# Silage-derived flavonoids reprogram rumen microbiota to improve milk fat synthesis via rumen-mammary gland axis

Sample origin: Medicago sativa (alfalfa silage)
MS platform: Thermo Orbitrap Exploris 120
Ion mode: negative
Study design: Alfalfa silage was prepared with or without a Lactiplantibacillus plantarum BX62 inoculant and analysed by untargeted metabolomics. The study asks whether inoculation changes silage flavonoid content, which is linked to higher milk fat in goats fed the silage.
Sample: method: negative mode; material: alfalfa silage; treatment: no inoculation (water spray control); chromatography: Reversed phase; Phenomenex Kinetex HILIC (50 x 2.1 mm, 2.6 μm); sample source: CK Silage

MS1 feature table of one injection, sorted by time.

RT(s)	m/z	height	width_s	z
258	101.3904	1.4e6	5	-
258	470.0825	1.4e6	6	-
258	956.4910	1.3e6	5	-
259	293.1747	4.8e6	3	1
259	949.4736	3.9e6	5	-
259	407.1726	3.3e6	8	-
259	101.2789	3.2e6	4	-
259	927.4921	3.1e6	5	1
259	1042.4908	2.8e6	12	-
259	529.2300	1.7e6	5	1
259	974.4934	1.6e6	5	1
259	104.6109	1.5e6	10	-
259	1006.5128	1.4e6	9	-
259	587.3092	1.2e6	6	-
259	1004.5021	6.2e6	8	-
259	978.0192	3.5e6	5	1
259	942.4628	3.3e6	8	-
259	447.2371	3.2e6	7	1
259	463.2320	2.5e6	5	-
259	981.4901	2.2e6	9	-
259	337.1644	2.2e6	4	2
259	353.2305	2.2e6	5	-
259	375.1647	1.9e6	5	-
259	297.1333	1.7e6	5	-
259	808.4187	1.6e6	5	2
259	675.3362	1.6e6	5	1
259	278.9149	1.6e6	5	-
259	999.5107	1.2e6	9	-
259	313.2279	1.2e6	2	-
259	421.2571	1.0e6	3	-
259	942.6107	9.6e5	7	-
259	267.1591	2.7e6	3	-
259	104.8363	1.7e6	2	-
259	301.2008	1.0e6	5	-
260	1001.5292	5.4e6	7	1
260	1043.4972	3.0e6	11	1
260	515.1783	9.7e5	5	-
260	104.7249	7.0e6	7	-
260	279.1954	5.0e6	4	1
260	1041.4874	3.6e6	13	-
260	1005.5068	3.2e6	7	-
260	559.2775	2.2e6	5	1
260	431.2421	2.2e6	3	1
260	435.0340	1.4e6	5	-
260	1013.4861	1.3e6	7	1
260	108.6109	1.2e6	8	-
260	811.4466	1.1e6	9	1
260	627.4817	1.1e6	5	-
260	625.4653	1.0e6	5	-
260	691.3320	9.9e5	5	1
260	496.2531	9.2e5	3	-
261	1031.5435	6.2e6	8	1
261	282.0760	4.3e6	5	1
261	328.2197	1.2e6	4	-
261	255.1956	1.2e6	7	-
261	211.1331	1.1e6	3	-
261	363.1927	9.8e5	5	-
261	733.3780	9.4e5	6	1
261	236.0952	4.9e6	5	1
261	585.2936	2.9e6	15	1
261	349.1277	1.4e6	6	-
261	409.1991	1.2e6	5	-
261	942.3855	1.2e6	7	-
261	583.2776	1.1e6	7	-
262	1043.5411	4.6e6	6	1
262	474.2608	1.7e6	15	-
262	249.0217	1.7e6	6	-
262	1011.4728	9.8e5	6	1
262	541.1939	9.6e5	6	-
262	374.2449	9.3e5	6	-
262	424.3054	4.7e6	4	1
262	422.2895	3.2e6	6	1
262	537.4143	3.1e6	3	1
262	621.4345	1.4e6	4	1
263	591.2534	1.7e6	7	2
263	942.0100	1.2e6	4	-
263	1079.5171	1.0e6	7	-
263	289.1798	5.2e6	4	1
263	345.1822	4.5e6	3	-
263	1044.0437	2.0e6	5	2
263	623.4509	1.6e6	5	1
263	372.2010	1.2e6	4	-
263	349.2135	6.2e6	4	1
263	522.7706	1.3e6	6	-
263	422.2528	1.3e6	4	-
263	347.1792	1.3e6	4	-
263	1045.5442	1.0e6	6	-
263	381.2628	9.8e5	6	-
264	277.1798	4.3e6	3	1
264	313.0773	3.2e6	3	1
264	506.2419	2.8e6	8	2
264	339.2161	2.7e6	3	1
264	269.1747	2.4e6	4	1
264	994.5296	2.0e6	6	-
264	341.2320	1.7e6	4	1
264	1023.5113	1.5e6	9	1
264	263.0584	1.4e6	6	-
264	376.2317	1.3e6	6	1
264	361.2945	1.0e6	4	-
264	1058.0020	6.5e6	7	1
264	397.2579	3.5e6	5	1
264	373.1489	1.6e6	17	1
264	353.1590	1.4e6	5	-
264	586.2426	1.1e6	7	2
265	243.1954	1.0e6	3	-
265	1058.5025	4.5e6	9	-
265	528.2373	3.8e6	12	1
265	233.1537	3.5e6	3	1
265	350.2316	2.1e6	4	-
265	564.2491	1.8e6	13	2
265	976.5100	1.6e6	3	2
265	364.2477	1.4e6	4	-
265	579.2508	9.6e5	4	-
265	419.2451	9.5e5	7	-
266	1011.5200	2.4e6	5	1
266	639.4448	1.6e6	12	-
266	414.2740	1.4e6	3	-
266	247.1696	9.6e5	2	-
266	991.9820	9.2e5	6	-
266	306.2057	2.3e6	7	1
266	533.3829	1.7e6	3	1
266	499.3047	1.1e6	3	-
266	487.3409	1.0e6	3	-
266	372.1186	1.0e6	6	-
266	795.5387	1.7e6	2	-
266	457.2775	1.1e6	7	-
266	535.3986	1.1e6	5	1
266	583.3987	1.1e6	3	-
266	215.1642	9.3e5	3	-
267	405.2249	1.2e6	5	-
267	565.4453	1.1e6	4	-
267	327.1721	5.6e6	5	1
267	733.3512	4.1e6	3	2
267	356.2062	3.9e6	3	1
267	447.2372	3.0e6	3	-
267	394.2583	2.1e6	5	-
267	331.0439	1.6e6	7	-
267	463.1968	1.3e6	6	-
267	449.2530	1.0e6	5	-
268	383.2422	7.4e6	5	1
268	479.1939	3.9e6	13	-
268	301.0344	3.3e6	7	-
268	73.3035	2.8e6	3	-
268	456.2741	2.8e6	5	-
268	337.2372	2.2e6	4	1
268	351.1687	1.9e6	3	-
268	330.0688	1.7e6	12	-
268	487.2882	1.7e6	3	1
268	473.2739	1.2e6	4	-
268	378.1874	1.2e6	4	-
268	409.1876	1.2e6	7	-
268	559.3253	1.1e6	5	1
268	420.2737	1.0e6	3	-
268	72.9928	1.0e6	38	-
268	393.1360	4.6e6	3	1
268	458.2899	3.8e6	4	1
268	375.2132	2.8e6	6	1
268	381.2262	2.7e6	5	1
268	637.4297	2.3e6	12	1
268	734.3553	1.7e6	4	-
268	133.0136	1.3e6	7	-
268	623.2486	1.1e6	3	-
268	483.3309	1.0e6	5	-
268	537.3415	9.4e5	11	-
268	403.2467	1.0e6	3	-
269	339.2527	2.9e6	3	1
269	103.0032	2.9e6	59	-
269	625.4082	2.7e6	3	1
269	171.1019	1.3e6	4	-
269	365.2324	1.1e6	11	-
269	515.2508	1.1e6	7	-
269	1059.6582	1.1e6	3	1
269	331.2471	1.8e6	4	1
269	372.2014	1.5e6	4	-
269	409.1308	1.0e6	2	-
269	619.4194	7.1e6	3	1
269	405.2632	4.6e6	4	1
269	463.2320	3.5e6	10	1
269	601.4087	2.8e6	3	1
269	281.2113	1.7e6	4	-
269	273.1844	1.5e6	3	-
269	399.2375	1.3e6	3	-
269	898.4860	1.1e6	5	-
270	1089.6696	2.2e6	3	1
270	88.3843	1.6e6	2	-
270	1105.6628	1.5e6	2	1
270	183.1383	1.3e6	4	-
270	357.2635	1.9e6	4	1
270	271.1904	1.4e6	3	-
270	433.2345	1.2e6	10	-
270	267.1958	1.0e6	6	-
271	448.2377	3.0e6	5	2
271	897.4829	2.2e6	5	-
271	189.2513	2.1e6	2	-
271	279.1957	1.5e6	5	-
272	393.2267	2.2e6	3	1
272	141.0161	1.4e6	13	-
272	480.1974	9.8e5	13	-
272	88.3845	3.3e6	4	-
272	831.4277	3.0e6	4	1
272	563.2495	1.6e6	17	-
272	88.4961	1.3e6	4	-
272	171.1384	6.7e6	3	1
272	1037.5285	4.1e6	6	1
272	521.2664	3.9e6	5	2
273	1091.6846	2.2e6	2	1
273	390.2631	1.6e6	4	1
273	1055.5401	1.3e6	4	2
273	385.2579	3.5e6	8	1
273	266.1505	1.7e6	17	-
274	351.2291	2.3e6	3	1
274	377.2294	2.1e6	8	1
274	408.2374	1.7e6	5	1
274	613.4434	1.4e6	3	1
274	185.1174	1.3e6	3	-
274	358.2222	1.3e6	6	-
274	611.4870	1.0e6	2	1
274	297.1517	2.4e6	22	1
274	523.3622	1.7e6	6	1
275	399.2735	3.7e6	3	1
275	809.4300	2.8e6	6	1
275	295.1914	2.1e6	6	-
275	283.2271	1.5e6	6	-
275	645.3625	1.1e6	5	1
275	405.2630	2.5e6	4	1
275	341.2684	1.1e6	4	-
276	1103.5152	3.3e6	6	1
276	881.4142	2.4e6	5	1
276	221.1538	1.5e6	3	-
276	309.0996	9.2e5	6	-
276	587.4298	2.4e6	4	1
276	362.2450	2.2e6	4	1
276	233.0843	1.8e6	8	-
276	408.2739	1.1e6	4	-
276	579.2946	9.6e5	3	1
277	417.2397	7.1e6	4	1
277	283.2632	3.3e6	265	-
277	444.2582	3.2e6	4	1
277	395.2413	1.9e6	6	1
277	199.1331	1.5e6	4	-
277	677.4968	1.1e6	2	1
277	269.2111	7.6e6	4	1
277	607.4558	7.1e6	3	1
277	404.2786	4.1e6	4	1
277	295.2438	2.9e6	7	-
277	355.2841	1.5e6	3	-
277	367.2470	1.3e6	3	-
277	401.2520	1.0e6	4	-
277	357.2639	1.0e6	4	-
277	411.2736	9.9e5	8	-
277	909.4819	6.6e6	5	1
277	347.1979	6.3e6	4	1
277	277.2161	3.2e6	6	1
277	402.2841	2.2e6	3	1
277	925.5172	2.2e6	6	1
277	372.2735	2.0e6	3	1
277	432.2953	2.0e6	3	1
277	386.2895	1.9e6	4	1
278	605.4404	2.6e6	4	1
278	623.4506	1.8e6	4	1
278	567.4607	1.7e6	4	1
278	557.4395	1.2e6	4	1
278	461.2894	9.3e5	4	-
278	442.2726	9.5e5	4	-
279	395.2780	3.3e6	4	1
279	250.1440	2.5e6	2	1
279	469.2905	1.9e6	4	-
279	299.2211	1.5e6	3	-
279	383.2791	1.3e6	4	-
279	279.2319	9.9e5	41	-
279	194.9050	1.1e6	2	-
279	527.2299	1.0e6	8	-
279	166.0397	9.6e5	3	-
280	423.0726	4.2e6	3	1
280	255.2320	3.5e6	265	1
280	431.2427	9.4e5	4	-
280	422.2898	3.7e6	4	1
280	395.1627	2.4e6	8	-
280	379.2834	1.8e6	6	-
280	365.2681	6.5e6	3	1
280	403.2507	5.6e6	3	1
280	975.4685	3.5e6	5	-
280	621.4348	2.4e6	13	1
281	394.2949	2.9e6	4	1
281	600.2400	1.9e6	14	-
281	621.2329	1.7e6	2	1
281	693.3472	1.3e6	6	1
281	275.2004	6.1e6	4	1
281	379.2458	4.0e6	5	1
281	617.4739	3.9e6	3	1
281	319.2262	2.1e6	3	1
281	360.2372	2.0e6	4	-
281	869.4698	1.2e6	17	1
281	465.3211	1.1e6	5	1
281	519.3311	9.3e5	4	1
282	976.4721	2.1e6	5	1
282	600.7422	1.2e6	17	-
282	387.2735	5.8e6	4	1
282	415.1635	1.3e6	8	-
282	74.3114	1.2e6	3	-
282	355.2002	1.2e6	3	-
282	569.4758	1.0e6	5	-
283	339.1988	1.7e6	31	-
283	491.3195	1.3e6	3	-
283	507.3677	1.3e6	5	1
283	392.2783	1.2e6	3	-
283	215.1643	1.1e6	4	-
283	191.0189	1.1e6	53	-
283	617.4032	1.1e6	30	-
283	345.0245	9.7e5	7	-
283	640.5134	2.5e6	2	1
283	438.2634	2.5e6	4	1
283	903.4885	1.8e6	2	1
284	378.2400	7.7e6	3	-
284	405.2590	3.4e6	3	1
284	397.2579	2.4e6	4	-
284	654.5292	2.3e6	2	1
284	641.2162	1.8e6	6	1
284	283.2270	1.7e6	3	-
284	342.2634	1.6e6	3	-
284	432.2951	1.0e6	4	-
284	419.2748	5.2e6	3	1
284	416.3000	2.3e6	3	1
284	380.2362	2.0e6	3	1
284	668.2339	1.3e6	6	1
284	402.2839	9.6e5	3	-
284	411.2853	9.5e5	4	-
284	516.2615	9.3e5	3	-
285	369.2632	9.4e5	4	-
285	446.3111	1.4e6	3	1
285	471.3071	1.2e6	4	1
285	503.2749	9.5e5	5	-
285	285.2424	6.2e6	3	1
285	299.2216	1.8e6	3	1
285	466.2791	1.4e6	3	1
285	343.2843	1.1e6	8	1
285	618.5079	1.1e6	3	1
286	422.2664	7.0e6	3	1
286	449.2854	3.2e6	3	1
286	481.2098	1.8e6	8	1
286	410.2894	1.6e6	3	-
286	383.2540	1.5e6	3	1
286	386.2895	1.2e6	3	-
286	616.4930	1.1e6	2	-
286	499.3785	1.0e6	4	1
286	517.3884	4.4e6	3	1
286	779.4196	2.7e6	6	1
286	349.2137	2.0e6	4	1
286	370.2580	1.7e6	6	1
286	363.2161	1.1e6	5	-
286	223.1694	1.0e6	3	-
287	365.2319	6.4e6	4	1
287	117.0188	4.1e6	25	-
287	921.4825	2.9e6	5	1
287	406.2947	2.4e6	5	-
287	456.2743	1.9e6	4	1
287	601.4090	1.7e6	15	1
287	307.2268	1.4e6	5	1
287	410.2532	1.3e6	6	1
287	465.2478	9.4e5	19	-
287	354.2636	2.2e6	4	1
287	647.3779	1.6e6	8	1
287	669.3754	1.5e6	5	1
287	661.3573	9.8e5	6	1
287	433.2572	9.4e5	4	-
287	809.4311	2.9e6	8	1
288	414.2845	1.2e6	3	-
288	610.4586	2.3e6	10	1
288	445.3671	1.8e6	9	1
288	182.9879	1.4e6	33	-
288	637.4777	1.2e6	8	1
288	426.2841	1.2e6	5	1
289	362.2685	4.3e6	3	1
289	675.3364	3.3e6	11	-
289	398.2453	2.7e6	3	1
289	793.4364	2.6e6	6	1
289	425.2658	1.5e6	2	-
289	616.7553	9.4e5	8	-
289	365.2682	5.4e6	3	1
289	301.1650	3.0e6	3	1
289	323.2581	2.6e6	3	1
289	361.1858	2.3e6	3	1
289	337.1417	1.9e6	3	-
289	253.1062	1.1e6	9	-
289	75.3737	9.5e5	2	-
289	841.4835	1.9e6	3	1
290	398.2896	2.3e6	4	1
290	321.2423	2.1e6	4	1
290	374.2453	1.9e6	3	1
290	616.2536	1.6e6	7	1
290	550.2324	1.4e6	6	2
290	676.3399	1.4e6	10	-
290	345.1693	7.5e6	8	1
290	396.3104	4.0e6	4	1
290	291.1956	2.5e6	5	-
290	663.3726	1.9e6	7	1
290	639.4013	1.2e6	8	1
290	404.2559	1.2e6	3	1
291	551.4300	3.4e6	2	1
291	699.3337	1.8e6	5	1
